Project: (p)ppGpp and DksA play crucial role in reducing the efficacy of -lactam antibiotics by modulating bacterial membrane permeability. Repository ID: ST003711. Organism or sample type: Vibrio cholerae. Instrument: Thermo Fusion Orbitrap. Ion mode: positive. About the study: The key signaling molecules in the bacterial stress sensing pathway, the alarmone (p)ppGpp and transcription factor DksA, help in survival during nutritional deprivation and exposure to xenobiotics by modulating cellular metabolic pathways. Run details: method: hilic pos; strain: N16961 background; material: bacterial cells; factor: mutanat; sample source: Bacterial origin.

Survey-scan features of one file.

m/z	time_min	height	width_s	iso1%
247.2268	18.95	2.3e4	750	20
374.6861	18.95	5.5e3	43	-
211.1693	18.95	5.1e3	85	-
137.1074	18.95	5.0e3	64	-
274.2459	18.95	4.6e3	37	-
252.8628	18.95	4.4e3	21	-
226.1590	18.98	7.7e3	96	-
159.1016	18.98	4.8e3	23	-
167.1431	18.98	4.5e3	28	-
167.1067	19.01	7.0e3	85	-
86.0602	19.01	5.8e3	55	-
328.7356	19.01	5.3e3	94	-
253.1799	19.01	4.5e3	32	-
467.1407	19.04	6.4e3	179	-
334.7903	19.04	5.4e3	57	-
484.6528	19.04	4.8e3	32	-
140.1152	19.07	1.1e4	208	-
183.1380	19.07	5.2e3	27	-
450.6161	19.07	4.4e3	36	-
536.6036	19.07	4.2e3	16	-
195.1227	19.10	8.5e3	7	-
372.8300	19.10	4.9e3	32	-
131.0816	19.13	1.3e4	729	-
203.0855	19.13	1.0e4	43	-
297.2173	19.16	2.4e4	167	-
155.1431	19.16	6.5e3	158	-
315.2122	19.16	5.0e3	20	-
538.1627	19.16	4.6e3	41	-
263.2493	19.19	8.4e3	92	-
229.1435	19.19	4.6e3	85	-
241.2162	19.22	9.5e3	220	-
213.1849	19.22	8.7e3	140	-
298.2207	19.25	5.4e3	43	-
188.1281	19.25	4.6e3	53	-
194.1176	19.28	4.0e4	768	-
90.0551	19.28	8.2e3	296	-
98.0602	19.28	4.6e3	25	-
136.0618	19.31	3.0e4	147	-
272.2221	19.31	9.6e3	12	-
222.1125	19.31	7.8e3	30	-
562.6274	19.31	5.5e3	12	-
239.1490	19.31	4.9e3	45	-
332.8111	19.31	4.4e3	30	-
297.2421	19.34	9.4e3	18	-
302.7457	19.34	4.7e3	92	-
299.2581	19.37	1.5e4	14	-
375.0795	19.37	1.4e4	11	-
295.2269	19.37	6.5e3	18	-
410.7203	19.37	4.5e3	21	-
432.2804	19.37	4.3e3	16	-
246.7897	19.40	5.2e3	21	-
386.6940	19.40	4.6e3	37	-
153.0910	19.40	4.4e3	66	-
283.2632	19.40	4.4e3	14	-
126.0663	19.40	4.2e3	16	-
389.0951	19.43	3.5e4	9	-
463.0276	19.43	1.1e4	7	-
373.1211	19.43	1.0e4	9	-
276.2533	19.43	8.0e3	14	-
403.1107	19.46	3.0e4	9	-
387.1368	19.46	1.0e4	7	-
477.0433	19.46	9.3e3	7	-
417.1265	19.46	7.2e3	7	-
318.8428	19.46	6.9e3	75	-
120.0809	19.46	4.6e3	18	-
150.1125	19.49	1.6e4	142	-
332.1623	19.52	2.8e4	16	26
166.0863	19.52	1.2e4	105	-
195.1227	19.52	9.0e3	21	-
332.2796	19.52	5.8e3	11	-
704.5155	19.55	2.2e4	7	-
616.4634	19.55	2.0e4	7	-
818.3593	19.55	2.0e4	9	60
329.0053	19.55	1.6e4	16	-
292.7927	19.55	5.0e3	53	-
746.5627	19.58	3.5e4	9	31
688.5206	19.58	3.3e4	7	36
169.1336	19.58	3.0e4	32	-
484.3845	19.58	2.6e4	9	-
660.4893	19.58	2.2e4	11	-
732.5470	19.58	2.1e4	9	-
528.4107	19.58	2.1e4	9	-
572.4369	19.58	1.9e4	7	-
327.0082	19.58	1.9e4	14	-
790.5887	19.58	1.8e4	11	41
228.1958	19.58	1.6e4	11	-
238.1802	19.58	1.5e4	16	-
396.3322	19.58	1.4e4	7	-
620.4374	19.58	1.4e4	9	-
760.5780	19.58	1.3e4	9	-
776.5733	19.58	1.3e4	9	-
498.4002	19.58	1.2e4	7	-
194.1539	19.58	1.2e4	18	-
679.4395	19.58	1.1e4	9	-
708.4893	19.58	1.1e4	7	-
748.5418	19.58	1.1e4	9	-
766.5312	19.58	1.0e4	7	-
226.1802	19.58	1.0e4	48	-
502.2435	19.58	8.0e3	11	-
212.1645	19.58	7.9e3	21	-
314.2691	19.58	7.3e3	14	-
310.2013	19.58	6.9e3	20	-
628.4997	19.61	4.6e4	9	37
473.2648	19.61	3.6e4	9	-
672.5259	19.61	3.5e4	9	32
590.4264	19.61	3.1e4	9	-
380.3371	19.61	3.0e4	11	-
634.4526	19.61	2.7e4	9	-
415.2115	19.61	2.6e4	9	-
346.2773	19.61	2.1e4	9	-
716.5519	19.61	2.0e4	9	45
678.4787	19.61	1.9e4	9	-
440.3582	19.61	1.7e4	9	-
591.3870	19.61	1.7e4	9	-
576.4107	19.61	1.5e4	11	-
278.1752	19.61	1.5e4	12	-
209.1649	19.61	1.5e4	11	-
532.3847	19.61	1.5e4	7	-
503.3347	19.61	1.4e4	7	-
267.1720	19.61	1.3e4	9	-
547.3608	19.61	1.3e4	9	-
635.4133	19.61	1.3e4	7	-
288.2533	19.61	1.1e4	12	-
453.1675	19.61	1.1e4	7	-
488.3582	19.61	1.0e4	7	-
330.2639	19.61	8.5e3	12	-
561.3766	19.61	7.9e3	7	-
331.0022	19.61	7.2e3	16	-
308.2797	19.61	7.1e3	11	-
286.2378	19.61	6.8e3	181	-
205.0859	19.64	4.2e4	12	-
546.4002	19.64	3.6e4	9	30
332.1493	19.64	3.3e4	9	-
408.3684	19.64	3.2e4	9	-
502.3740	19.64	3.1e4	7	34
149.0598	19.64	3.1e4	9	-
371.3266	19.64	3.1e4	9	-
343.1540	19.64	2.7e4	9	-
307.1905	19.64	2.7e4	9	-
208.1696	19.64	2.4e4	12	-
364.3422	19.64	1.9e4	9	-
360.1806	19.64	1.9e4	9	-
458.3476	19.64	1.8e4	9	-
428.3372	19.64	1.7e4	11	-
381.1100	19.64	1.6e4	7	-
306.3003	19.64	1.6e4	18	-
210.1852	19.64	1.6e4	11	-
458.3842	19.64	1.4e4	7	-
223.0965	19.64	1.3e4	18	-
331.1306	19.64	1.3e4	7	-
459.3083	19.64	1.2e4	9	-
399.3583	19.64	1.2e4	7	-
316.2847	19.64	1.2e4	9	-
414.3214	19.64	1.1e4	9	-
272.2584	19.64	9.9e3	12	-
176.0931	19.64	7.4e3	43	-
294.2065	19.64	6.9e3	14	-
466.2930	19.64	6.8e3	12	-
315.1228	19.67	3.8e4	9	-
353.0787	19.67	3.6e4	9	-
163.0754	19.67	2.1e4	11	-
701.0050	19.67	1.8e4	7	-
253.9795	19.67	1.8e4	16	-
352.3211	19.67	1.6e4	11	-
699.0064	19.67	1.6e4	7	-
318.2065	19.67	1.6e4	7	-
300.2898	19.67	1.5e4	7	-
402.9557	19.67	1.5e4	9	-
507.2280	19.67	1.4e4	9	-
404.9554	19.67	1.1e4	14	-
335.0143	19.67	1.0e4	7	-
195.1228	19.67	1.0e4	44	-
237.1962	19.67	1.0e4	16	-
88.0217	19.67	9.9e3	9	-
336.3262	19.67	9.9e3	9	-
356.3160	19.67	9.4e3	12	-
313.1434	19.67	9.2e3	7	-
303.2895	19.67	8.9e3	16	-
310.3105	19.67	8.3e3	28	-
322.1803	19.67	8.2e3	20	-
320.3160	19.67	7.8e3	30	-
298.0575	19.67	7.2e3	9	-
382.3317	19.67	6.9e3	7	-
377.3262	19.67	6.5e3	9	-
530.3688	19.67	5.3e3	11	-
251.9811	19.70	4.1e4	14	-
394.3083	19.70	3.9e4	20	24
429.2403	19.70	3.7e4	12	36
388.3422	19.70	3.4e4	14	-
409.2716	19.70	3.2e4	16	27
422.3032	19.70	2.9e4	16	-
425.3051	19.70	1.1e4	9	-
449.3375	19.70	8.3e3	12	-
641.4448	19.70	6.3e3	18	-
410.3744	19.70	5.7e3	7	-
384.7723	19.70	5.6e3	9	-
500.6270	19.70	5.2e3	16	-
125.1074	19.73	2.6e4	21	-
414.4056	19.73	2.6e4	27	29
442.4004	19.73	2.0e4	18	23
416.3736	19.73	8.1e3	14	-
399.3471	19.73	7.4e3	23	-
541.3924	19.73	5.0e3	9	-
221.1074	19.73	4.7e3	7	-
235.1230	19.75	1.1e4	7	-
170.1540	19.75	8.9e3	25	-
224.1070	19.75	8.0e3	9	-
482.6556	19.75	4.7e3	46	-
934.6397	19.75	4.4e3	7	-
353.2224	19.78	4.6e4	14	22
531.4080	19.78	3.7e4	16	35
191.1040	19.78	1.1e4	36	-
457.2716	19.78	9.5e3	44	-
243.1829	19.78	6.6e3	11	-
427.3784	19.81	1.6e4	23	41
569.3638	19.81	1.3e4	16	51
447.3471	19.81	1.2e4	12	-
97.0762	19.81	6.3e3	34	-
133.1336	19.81	4.3e3	11	-
462.3613	19.84	1.8e4	18	38
444.4049	19.84	1.3e4	23	34
276.2534	19.84	8.6e3	170	-
159.1128	19.84	7.2e3	75	-
276.8317	19.84	6.3e3	60	-
89.1075	19.84	6.2e3	14	-
584.6094	19.84	5.6e3	48	-
98.0714	19.87	8.5e3	51	-
350.7643	19.87	8.3e3	67	-
134.0635	19.87	7.3e3	87	-
169.0761	19.87	6.8e3	21	-
690.5067	19.87	6.0e3	14	-
222.1125	19.87	5.7e3	21	-
268.1041	19.87	5.5e3	16	-
83.0857	19.87	4.5e3	12	-
588.6512	19.87	4.5e3	14	-
394.6550	19.87	4.5e3	14	-
288.2898	19.90	2.7e4	23	25
237.2325	19.90	1.9e4	12	-
223.2169	19.90	1.5e4	12	-
344.2657	19.90	6.7e3	41	-
306.2640	19.90	5.8e3	16	-
445.3349	19.90	5.4e3	11	-
450.7206	19.90	4.8e3	32	-
209.2013	19.93	1.3e4	18	-
483.2906	19.93	1.1e4	25	-
269.0995	19.93	1.0e4	18	-
546.6534	19.93	6.5e3	73	-
484.6530	19.93	6.4e3	53	-
538.1627	19.93	5.9e3	23	-
500.6271	19.93	5.9e3	39	-
434.7466	19.93	5.7e3	11	-
274.2459	19.93	5.1e3	16	-
515.4131	19.96	4.6e4	21	37
701.4097	19.96	3.1e4	20	-
326.7379	19.96	1.3e4	73	-
708.5117	19.96	8.9e3	23	57
139.1230	19.99	2.8e4	28	-
167.1543	19.99	2.1e4	20	-
318.7248	19.99	1.9e4	106	-
573.4661	19.99	1.8e4	23	53
153.1387	19.99	1.6e4	28	-
175.1635	19.99	1.1e4	117	-
389.0952	19.99	5.9e3	46	-
372.7463	19.99	5.7e3	55	-
115.0503	19.99	4.9e3	21	-
274.2741	20.02	1.7e4	16	-
537.3950	20.02	1.0e4	18	-
203.0855	20.02	8.3e3	69	-
570.6796	20.02	5.0e3	30	-
292.7927	20.02	5.0e3	41	-
348.7590	20.02	4.9e3	20	-
274.8265	20.02	4.8e3	48	-
456.6316	20.02	4.8e3	12	-
702.4128	20.05	1.4e4	20	-
560.4711	20.05	1.1e4	21	-
111.0918	20.05	1.0e4	43	-
536.6036	20.05	5.0e3	67	-
312.7614	20.05	4.5e3	14	-
343.7464	20.05	4.4e3	12	-
600.5200	20.08	9.3e3	23	43
424.6968	20.08	6.7e3	62	-
269.2112	20.08	4.7e3	9	-
520.6298	20.08	4.4e3	43	-
137.1074	20.08	4.4e3	50	-
684.2031	20.11	2.5e4	41	58
628.5513	20.11	1.1e4	32	-
426.6943	20.11	8.3e3	82	-
328.7355	20.11	5.6e3	62	-
621.4491	20.11	4.4e3	14	-
163.1230	20.14	1.1e4	23	-
215.2231	20.14	8.9e3	119	-
402.6680	20.14	7.7e3	106	-
761.2202	20.14	7.2e3	43	-
366.7307	20.14	5.8e3	96	-
410.7204	20.14	5.2e3	64	-
352.7619	20.14	5.0e3	50	-
562.6273	20.14	4.8e3	39	-
202.1802	20.17	2.6e4	53	14
759.2223	20.17	1.9e4	39	-
392.6578	20.17	8.8e3	85	-
304.7481	20.17	8.1e3	115	-
252.8054	20.17	7.8e3	83	-
364.7331	20.17	7.0e3	62	-
558.5856	20.17	5.6e3	51	-
270.8287	20.17	5.1e3	37	-
197.8733	20.17	4.3e3	14	-
382.6989	20.20	1.3e4	60	-
168.8622	20.20	1.1e4	98	-
408.7230	20.20	7.0e3	67	-
412.3211	20.20	6.2e3	11	-
308.7720	20.20	6.0e3	62	-
146.1652	20.20	5.3e3	83	-
221.1107	20.23	2.2e4	12	-
400.6705	20.23	1.4e4	96	-
656.5825	20.23	1.0e4	41	-
612.1819	20.23	5.9e3	27	55
548.5062	20.23	5.4e3	28	-
394.6552	20.23	4.9e3	43	-
629.5548	20.23	4.8e3	25	-
108.0809	20.23	4.7e3	35	-
294.7898	20.23	4.4e3	25	-
760.2195	20.26	1.2e4	37	-
398.6732	20.26	1.1e4	92	-
380.7070	20.26	6.1e3	50	-
649.4807	20.26	5.4e3	21	-
586.6539	20.26	4.3e3	16	-
758.2219	20.29	2.5e4	37	-
460.6265	20.29	6.1e3	89	-
284.7795	20.29	6.0e3	48	-
832.2407	20.32	1.1e4	44	-
244.2636	20.32	6.7e3	18	-
310.2600	20.32	6.2e3	44	-
125.0710	20.32	5.0e3	16	-
538.1630	20.32	4.6e3	20	-
144.1384	20.35	1.1e4	55	-
390.6600	20.35	7.5e3	101	-
169.0374	20.35	6.9e3	99	-
219.1744	20.35	5.0e3	35	-
316.7274	20.38	1.7e4	103	-
304.3000	20.38	1.0e4	30	-
833.2411	20.38	9.7e3	27	70
180.1594	20.38	5.6e3	35	-
115.0503	20.38	5.4e3	80	-
698.2551	20.38	5.2e3	28	-
448.6187	20.38	4.5e3	12	-
382.7051	20.38	4.4e3	16	-
258.2792	20.41	2.0e4	12	-
226.8208	20.41	1.6e4	112	-
244.7920	20.41	1.6e4	122	-
289.2374	20.41	6.4e3	48	-
476.6004	20.41	6.1e3	55	-
677.5117	20.41	5.4e3	32	-
560.5827	20.41	5.0e3	27	-
456.6313	20.41	4.2e3	21	-
384.6964	20.43	1.4e4	82	-
269.8137	20.43	7.0e3	82	-
230.2479	20.43	5.1e3	18	-
186.2217	20.43	4.8e3	11	-
458.6290	20.46	9.7e3	105	-
343.7464	20.46	6.4e3	41	-
394.3469	20.46	6.3e3	156	-
249.1962	20.46	5.7e3	12	-
302.7507	20.49	1.6e4	110	-
324.7405	20.49	1.5e4	73	-
300.7534	20.49	1.5e4	96	-
246.7896	20.49	5.7e3	85	-
286.7766	20.49	4.8e3	67	-
113.0598	20.49	4.2e3	7	-
203.0811	20.52	6.9e3	66	-
152.8883	20.52	5.9e3	66	-
570.5358	20.52	4.6e3	21	-
268.2384	20.55	1.2e4	14	-
376.6837	20.55	1.1e4	94	-
228.8180	20.55	1.1e4	96	-
378.6810	20.55	7.8e3	67	-
684.6139	20.55	7.2e3	55	-
360.7093	20.55	7.1e3	99	-
127.1231	20.55	6.4e3	128	-
334.1121	20.58	1.9e4	12	-
721.3936	20.58	6.0e3	14	-
906.2594	20.58	6.0e3	30	-
247.1806	20.61	1.2e4	21	-
548.5354	20.61	4.6e3	34	-
254.2227	20.64	2.6e4	16	-
320.7223	20.64	9.4e3	75	-
450.6163	20.64	6.0e3	98	-
562.6272	20.64	5.3e3	12	-
772.2739	20.64	4.7e3	21	-
442.6550	20.64	4.5e3	41	-
242.7948	20.67	2.4e4	114	-
532.5617	20.67	7.4e3	89	-
227.2118	20.67	7.1e3	16	-
368.7224	20.67	6.7e3	108	-
237.1962	20.67	6.0e3	16	-
327.7724	20.67	5.5e3	43	-
474.6031	20.70	6.0e3	76	-
292.7927	20.70	4.5e3	11	-
240.2070	20.73	2.4e4	20	-
213.1961	20.73	1.5e4	16	-
473.2649	20.73	1.3e4	14	-
